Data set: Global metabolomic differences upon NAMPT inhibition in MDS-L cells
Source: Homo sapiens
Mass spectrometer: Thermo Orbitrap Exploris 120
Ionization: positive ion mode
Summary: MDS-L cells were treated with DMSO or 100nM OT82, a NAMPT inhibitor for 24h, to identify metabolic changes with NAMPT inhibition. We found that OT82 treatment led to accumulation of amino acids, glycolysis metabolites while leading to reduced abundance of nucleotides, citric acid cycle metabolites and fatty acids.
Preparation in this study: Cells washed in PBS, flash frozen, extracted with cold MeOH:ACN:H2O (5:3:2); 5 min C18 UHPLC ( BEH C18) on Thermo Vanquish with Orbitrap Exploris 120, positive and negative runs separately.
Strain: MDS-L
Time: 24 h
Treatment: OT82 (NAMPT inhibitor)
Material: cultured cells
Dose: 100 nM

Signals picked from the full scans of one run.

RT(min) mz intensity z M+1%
4.06 123.964 1.4e5 - -
4.06 201.991 1.4e5 - -
4.06 288.892 1.1e5 - -
4.06 119.536 1.0e5 - -
4.06 302.916 9.9e4 - -
4.06 145.990 9.8e4 - -
4.06 336.803 7.8e4 - -
4.06 114.055 6.7e4 - -
4.06 128.071 6.1e4 - -
4.06 200.000 4.2e5 - -
4.06 89.011 2.4e5 - -
4.06 67.996 1.7e5 - -
4.06 96.011 1.5e5 - -
4.06 119.517 1.4e5 - -
4.06 90.509 1.3e5 - -
4.06 313.929 1.2e5 - -
4.06 272.914 1.1e5 - -
4.06 336.942 1.0e5 - -
4.07 357.952 4.8e5 - -
4.07 131.035 1.5e5 - -
4.07 193.989 1.5e5 - -
4.07 130.979 8.2e4 - -
4.07 387.814 1.1e5 - -
4.07 69.495 1.0e5 - -
4.07 150.988 7.6e4 - -
4.07 239.889 7.5e4 - -
4.07 264.943 6.3e4 - -
4.07 226.954 5.7e4 - -
4.08 129.979 2.9e5 - -
4.08 127.979 2.0e5 - -
4.08 359.819 1.7e5 - -
4.08 326.920 1.7e5 - -
4.08 286.892 1.5e5 - -
4.08 89.003 1.2e5 - -
4.08 246.862 1.2e5 - -
4.08 177.981 1.2e5 - -
4.08 94.003 1.2e5 - -
4.08 261.491 9.5e4 - -
4.08 272.902 8.8e4 - -
4.08 278.291 8.3e4 - -
4.08 277.905 6.1e4 - -
4.08 197.001 1.2e5 - -
4.08 301.976 1.1e5 - -
4.08 221.994 1.1e5 - -
4.08 224.465 1.0e5 - -
4.08 303.904 8.0e4 - -
4.08 441.189 7.4e4 - -
4.08 295.871 6.1e4 - -
4.09 149.988 4.2e5 - -
4.09 271.917 2.0e5 - -
4.09 247.943 1.9e5 - -
4.09 90.510 1.6e5 - -
4.09 170.488 1.4e5 - -
4.09 188.457 1.1e5 - -
4.09 160.964 9.0e4 - -
4.09 143.963 8.2e4 - -
4.09 124.978 7.9e4 - -
4.09 318.908 7.0e4 - -
4.09 130.050 6.9e4 - -
4.09 157.974 2.8e5 - -
4.09 122.964 1.7e5 - -
4.09 183.982 1.6e5 - -
4.09 168.484 1.4e5 - -
4.09 173.001 1.0e5 - -
4.09 336.935 1.0e5 - -
4.09 98.526 6.8e4 - -
4.09 92.522 6.0e4 - -
4.09 98.500 5.9e4 - -
4.09 110.006 5.1e4 - -
4.10 119.528 1.9e5 - -
4.10 117.028 1.9e5 - -
4.10 270.619 1.7e5 - -
4.10 172.991 1.1e5 - -
4.10 106.086 8.9e4 - -
4.10 606.921 2.6e5 - -
4.10 111.530 2.0e5 - -
4.10 289.889 9.3e4 - -
4.10 170.961 7.5e4 - -
4.10 251.929 5.0e4 - -
4.10 348.947 3.7e5 - -
4.10 156.976 2.1e5 - -
4.10 96.961 1.9e5 - -
4.10 163.991 1.2e5 - -
4.10 78.500 1.1e5 - -
4.10 348.071 8.1e4 - -
4.10 87.510 6.5e4 - -
4.11 203.081 2.5e5 - -
4.11 359.938 1.8e5 - -
4.11 351.436 1.8e5 - -
4.11 177.980 1.4e5 - -
4.11 137.037 1.4e5 - -
4.11 101.012 1.3e5 - -
4.11 104.522 1.1e5 - -
4.11 294.863 9.5e4 - -
4.11 200.990 8.4e4 - -
4.11 326.937 5.2e4 - -
4.11 285.894 2.7e5 - -
4.11 133.975 2.3e5 - -
4.11 371.950 2.0e5 - -
4.11 224.989 1.5e5 - -
4.11 371.446 9.4e4 - -
4.11 337.439 8.9e4 - -
4.11 356.955 8.6e4 - -
4.11 172.995 8.0e4 - -
4.11 409.900 7.1e4 - -
4.11 227.944 6.9e4 - -
4.11 297.242 6.9e4 - -
4.11 122.019 6.8e4 - -
4.11 179.991 5.5e4 - -
4.12 235.960 1.2e5 - -
4.12 106.520 1.0e5 - -
4.12 69.495 9.6e4 - -
4.12 139.018 6.9e4 - -
4.12 150.988 6.7e4 - -
4.12 77.500 6.5e4 - -
4.12 98.487 6.5e4 - -
4.12 259.154 6.1e4 - -
4.12 132.975 1.5e5 - -
4.12 173.989 1.2e5 - -
4.12 131.035 1.1e5 - -
4.12 261.465 9.4e4 - -
4.12 98.501 9.0e4 - -
4.12 201.984 7.9e4 - -
4.12 173.978 7.1e4 - -
4.12 252.401 6.0e4 - -
4.12 98.492 4.4e4 - -
4.13 258.886 1.2e5 - -
4.13 130.979 8.6e4 - -
4.13 98.537 8.0e4 - -
4.13 117.982 6.7e4 - -
4.13 160.984 6.1e4 - -
4.13 92.014 6.0e4 - -
4.13 147.971 4.2e5 - -
4.13 114.972 3.0e5 - -
4.13 100.014 2.9e5 - -
4.13 113.029 1.6e5 - -
4.13 224.992 9.8e4 - -
4.13 83.039 8.6e4 - -
4.13 146.973 7.4e4 - -
4.14 404.816 1.4e5 - -
4.14 187.958 8.0e4 - -
4.14 144.957 7.1e4 - -
4.14 169.002 6.5e4 - -
4.14 278.897 5.8e4 - -
4.14 92.504 1.0e5 - -
4.14 131.035 8.5e4 - -
4.14 87.506 7.2e4 - -
4.14 362.226 6.4e4 - -
4.14 142.956 5.5e4 - -
4.15 304.892 4.8e5 - -
4.15 289.966 1.2e5 - -
4.15 78.500 1.2e5 - -
4.15 94.547 8.6e4 - -
4.15 149.988 4.0e5 - -
4.15 156.966 4.0e5 - -
4.15 299.913 2.5e5 - -
4.15 227.983 2.1e5 - -
4.15 186.993 1.9e5 - -
4.15 328.434 1.2e5 - -
4.15 274.901 1.1e5 - -
4.15 363.790 1.0e5 - -
4.15 82.022 9.0e4 - -
4.15 329.919 8.5e4 - -
4.15 300.476 6.2e4 - -
4.15 190.979 5.2e4 - -
4.15 110.034 4.7e4 - -
4.15 96.961 1.9e5 - -
4.15 357.448 1.6e5 - -
4.15 350.933 1.5e5 - -
4.15 101.012 1.2e5 - -
4.15 288.891 9.1e4 - -
4.15 118.050 5.3e4 - -
4.15 275.960 4.8e4 - -
4.16 217.003 1.0e5 - -
4.16 302.896 9.2e4 - -
4.16 90.509 9.0e4 - -
4.16 200.991 8.5e4 - -
4.16 117.935 8.3e4 - -
4.16 441.189 5.8e4 - -
4.16 118.029 5.8e4 - -
4.16 178.086 5.1e4 - -
4.16 143.959 1.3e5 - -
4.16 278.291 1.1e5 - -
4.16 578.926 8.9e4 - -
4.16 189.008 7.1e4 - -
4.17 100.014 2.7e5 - -
4.17 249.593 8.9e4 - -
4.17 100.112 8.3e4 - -
4.17 166.004 7.4e4 - -
4.17 153.998 5.2e4 - -
4.17 381.801 5.0e4 - -
4.17 248.902 4.2e4 - -
4.17 119.029 3.3e5 - -
4.17 84.045 1.3e5 - -
4.17 119.957 6.6e4 - -
4.17 356.955 5.8e4 - -
4.17 97.534 5.8e4 - -
4.17 272.902 5.1e4 - -
4.17 203.463 4.5e4 - -
4.18 193.504 7.4e4 - -
4.18 224.465 6.7e4 - -
4.18 201.008 6.5e4 - -
4.18 177.975 6.2e4 - -
4.18 189.980 5.8e4 - -
4.18 186.076 4.8e4 - -
4.18 197.992 1.4e5 - -
4.18 169.998 1.4e5 - -
4.18 120.526 1.0e5 - -
4.18 187.959 8.4e4 - -
4.18 297.917 5.6e4 - -
4.19 98.016 2.5e5 - -
4.19 100.039 7.6e4 - -
4.19 101.020 6.4e4 - -
4.19 137.483 5.7e4 - -
4.19 103.039 5.3e4 - -
4.19 118.942 5.2e4 - -
4.19 135.081 4.7e4 - -
4.19 149.988 3.2e5 - -
4.19 74.060 9.7e4 - -
4.19 314.850 5.2e4 - -
4.19 320.884 5.1e4 - -
4.19 139.018 5.0e4 - -
4.19 111.023 1.8e5 - -
4.19 169.977 1.6e5 - -
4.19 217.998 1.3e5 - -
4.19 102.553 7.5e4 - -
4.19 135.970 7.4e4 - -
4.19 155.967 7.3e4 - -
4.19 159.113 6.7e4 - -
4.19 261.491 5.9e4 - -
4.19 194.118 5.4e4 - -
4.19 115.527 4.8e4 - -
4.19 147.984 3.1e4 - -
4.20 130.979 7.6e4 - -
4.20 160.964 7.1e4 - -
4.20 277.860 5.7e4 - -
4.20 156.994 4.9e4 - -
4.20 273.892 4.8e4 - -
4.20 322.489 5.4e4 - -
4.21 190.004 9.1e4 - -
4.21 106.520 5.1e4 - -
4.21 135.945 4.9e4 - -
4.21 98.527 4.4e4 - -
4.21 119.517 8.3e4 - -
4.21 441.189 7.5e4 - -
4.21 278.897 5.9e4 - -
4.21 111.985 4.6e4 - -
4.22 210.933 5.5e4 - -
4.22 128.951 1.1e5 - -
4.22 235.960 9.3e4 - -
4.22 200.991 8.0e4 - -
4.22 100.513 7.2e4 - -
4.22 173.978 6.5e4 - -
4.22 118.029 6.0e4 - -
4.22 104.522 5.6e4 - -
4.23 133.975 1.3e5 - -
4.23 149.940 1.0e5 - -
4.23 72.937 8.5e4 - -
4.23 142.991 7.5e4 - -
4.23 96.011 7.4e4 - -
4.23 154.486 7.0e4 - -
4.23 195.102 6.5e4 - -
4.23 330.916 5.7e4 - -
4.23 120.026 4.6e4 - -
4.23 114.972 4.1e5 - -
4.23 143.959 1.3e5 - -
4.23 78.500 9.5e4 - -
4.23 89.003 6.4e4 - -
4.23 87.506 6.3e4 - -
4.23 336.935 6.2e4 2 69
4.23 98.537 5.6e4 - -
4.23 130.979 5.4e4 - -
4.23 114.091 5.0e4 - -
4.23 194.983 4.4e4 - -
4.23 69.495 4.3e4 - -
4.23 139.982 4.3e4 - -
4.23 69.070 3.4e4 - -
4.24 173.001 7.9e4 - -
4.24 190.993 6.0e4 - -
4.24 177.974 5.2e4 - -
4.24 178.086 3.6e4 - -
4.24 199.949 5.7e4 - -
4.24 104.031 5.3e4 - -
4.24 331.916 4.8e4 - -
4.24 201.976 4.7e4 - -
4.24 329.919 4.4e4 - -
4.24 348.071 4.4e4 - -
4.24 297.243 3.2e4 - -
4.24 98.016 2.0e5 - -
4.24 101.012 1.1e5 - -
4.24 119.517 7.8e4 - -
4.24 142.978 5.8e4 - -
4.24 69.994 5.3e4 - -
4.25 133.975 1.2e5 - -
4.25 110.009 7.1e4 - -
4.25 83.039 6.9e4 - -
4.25 160.984 5.3e4 - -
4.25 97.992 4.8e4 - -
4.25 296.860 4.2e4 - -
4.25 173.960 3.3e4 - -
4.25 68.495 3.0e4 - -
4.25 105.520 4.2e5 - -
4.25 288.892 7.4e4 - -
4.25 176.950 5.8e4 - -
4.25 190.979 5.2e4 - -
4.26 172.996 1.1e5 - -
4.26 187.960 8.7e4 - -
4.26 82.022 7.9e4 - -
4.26 163.491 5.1e4 - -
4.26 248.901 4.2e4 - -
4.26 96.961 1.3e5 - -
4.26 133.975 1.2e5 - -
4.26 128.971 7.1e4 - -
4.26 112.022 6.8e4 - -
4.26 177.975 6.3e4 - -
4.26 249.957 5.8e4 - -
4.26 391.284 5.1e4 - -
4.26 139.003 3.8e4 - -
4.27 69.495 6.3e4 - -
4.27 179.493 6.0e4 - -
4.27 217.034 5.3e4 - -
4.27 204.089 4.7e4 - -
4.27 242.884 3.9e4 - -
4.27 186.076 3.9e4 - -
4.27 79.997 5.9e4 - -
4.27 101.020 5.6e4 - -
4.27 320.884 5.5e4 - -
4.27 119.536 5.2e4 - -
4.27 134.973 5.1e4 - -
4.27 272.902 3.1e4 - -
4.28 175.977 8.4e4 - -
4.28 277.905 3.6e4 - -
4.28 112.976 3.2e4 - -
4.28 98.500 2.9e4 - -
4.28 100.014 3.2e5 - -
4.28 143.959 1.2e5 - -
4.28 297.083 5.9e4 - -
4.28 172.153 4.8e4 - -
4.28 135.945 4.1e4 - -
4.28 198.001 4.1e4 - -
4.28 199.975 3.0e4 - -
4.28 142.086 2.6e4 - -
4.28 96.045 3.4e4 - -
4.28 607.923 3.3e4 - -
4.29 156.991 4.2e5 - -
4.29 87.506 5.4e4 - -
4.29 114.092 4.2e4 - -
4.29 163.133 3.7e4 - -
4.29 156.966 3.4e5 - -
4.29 102.553 5.5e4 - -
4.29 184.001 4.4e4 - -
4.29 150.988 4.0e4 - -
4.30 98.016 1.4e5 - -
4.30 249.593 7.0e4 - -
4.30 145.954 5.8e4 - -
4.30 119.517 5.6e4 - -
4.30 113.518 4.9e4 - -
4.30 98.525 3.4e4 - -
4.30 109.970 3.1e4 - -
4.30 289.889 4.9e4 - -
4.30 391.284 4.8e4 - -
4.30 130.978 3.9e4 - -
4.30 251.929 3.9e4 - -
4.30 98.487 3.8e4 - -
4.31 105.520 3.5e5 - -
4.31 112.518 9.9e4 - -
4.31 69.495 5.5e4 - -
4.31 152.477 5.0e4 - -
4.31 169.658 3.5e4 - -
4.31 190.979 3.5e4 - -
4.31 448.291 8.1e4 - -
4.31 124.978 4.3e4 - -
4.31 381.801 4.1e4 - -
4.31 178.086 4.0e4 - -
4.31 170.961 3.7e4 - -
4.31 156.066 3.3e4 - -
4.32 100.014 2.4e5 - -
4.32 108.518 1.8e5 - -
4.32 101.012 1.0e5 - -
4.32 160.984 4.6e4 - -
4.32 110.008 4.0e4 - -
4.32 98.502 3.9e4 - -
4.32 128.042 3.7e4 - -
4.32 131.162 3.4e4 - -
4.32 145.990 3.3e4 - -
4.32 143.963 2.9e4 - -
4.32 112.520 2.1e5 - -
4.32 113.029 1.1e5 - -
4.32 290.913 5.4e4 - -
4.32 165.991 4.5e4 - -
4.32 98.060 4.5e4 - -
4.33 313.929 3.0e4 - -
4.33 101.012 1.4e5 - -
4.33 336.935 4.0e4 - -
4.33 330.916 3.8e4 - -
4.33 91.054 3.2e4 - -
4.33 176.950 2.8e4 - -
4.33 74.531 5.7e4 - -
4.33 98.499 4.5e4 - -
4.33 104.522 4.1e4 - -
